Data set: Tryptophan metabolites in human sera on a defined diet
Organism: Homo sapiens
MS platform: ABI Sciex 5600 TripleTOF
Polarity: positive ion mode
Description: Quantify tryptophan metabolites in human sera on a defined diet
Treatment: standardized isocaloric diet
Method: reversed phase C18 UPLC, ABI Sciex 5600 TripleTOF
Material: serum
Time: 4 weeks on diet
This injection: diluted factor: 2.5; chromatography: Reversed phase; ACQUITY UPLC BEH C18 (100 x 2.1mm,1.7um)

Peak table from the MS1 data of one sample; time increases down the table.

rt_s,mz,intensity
529,298.104,5.0e2
531,229.066,2.6e2
531,171.097,1.9e2
531,413.317,1.7e2
531,311.182,1.4e2
531,167.122,1.3e2
531,393.342,1.1e2
531,145.063,1.1e2
531,245.107,1.1e2
531,219.127,1.0e2
531,187.116,9.3e1
531,310.271,7.2e1
531,163.130,6.3e1
531,154.102,6.2e1
534,209.139,4.4e2
534,359.213,3.3e2
534,255.187,3.2e2
534,195.086,3.1e2
534,236.965,2.1e2
534,172.994,1.3e2
534,133.112,1.1e2
534,303.168,1.1e2
536,279.190,2.1e2
536,110.070,1.5e2
536,305.192,1.1e2
536,239.190,1.1e2
536,141.106,1.0e2
536,346.297,1.0e2
538,249.140,1.4e2
538,105.964,3.7e1
541,297.204,3.4e2
541,199.119,2.8e2
541,187.080,2.7e2
541,397.325,2.6e2
541,151.093,2.1e2
541,281.206,1.6e2
541,181.104,1.3e2
541,301.197,1.3e2
541,209.104,1.3e2
541,196.121,1.2e2
541,133.942,1.1e2
541,135.958,1.0e2
541,158.134,8.6e1
541,135.057,6.8e1
541,255.261,5.5e1
543,89.947,6.7e2
543,139.125,5.5e2
543,165.144,4.6e2
543,147.130,4.3e2
543,95.093,2.0e2
543,239.115,1.9e2
543,157.138,1.6e2
543,70.996,1.2e2
543,207.159,1.1e2
543,137.145,9.9e1
543,178.141,6.1e1
543,84.951,5.7e1
543,59.052,5.6e1
545,240.184,6.5e2
545,419.313,6.5e2
545,217.129,6.4e2
545,126.975,5.3e2
545,213.172,4.2e2
545,279.151,3.7e2
545,141.972,3.7e2
545,257.167,3.5e2
545,195.122,3.4e2
545,234.008,2.7e2
545,350.268,2.5e2
545,135.131,2.4e2
545,122.975,2.0e2
545,336.167,1.9e2
545,235.122,1.9e2
545,285.202,1.9e2
545,351.218,1.9e2
545,141.002,1.8e2
545,223.121,1.6e2
545,129.081,1.5e2
545,104.017,1.5e2
545,227.160,1.4e2
545,158.100,1.1e2
545,263.153,1.1e2
545,90.954,1.0e2
545,158.171,1.0e2
545,127.087,9.9e1
545,104.080,9.5e1
545,206.109,9.5e1
545,200.097,8.5e1
545,131.963,7.6e1
545,146.946,6.7e1
547,277.172,3.5e2
547,237.174,2.7e2
547,72.942,2.1e2
547,249.137,1.6e2
550,280.128,2.2e2
550,366.270,1.8e2
550,169.140,1.6e2
550,252.128,1.3e2
550,97.963,1.1e2
550,175.131,8.7e1
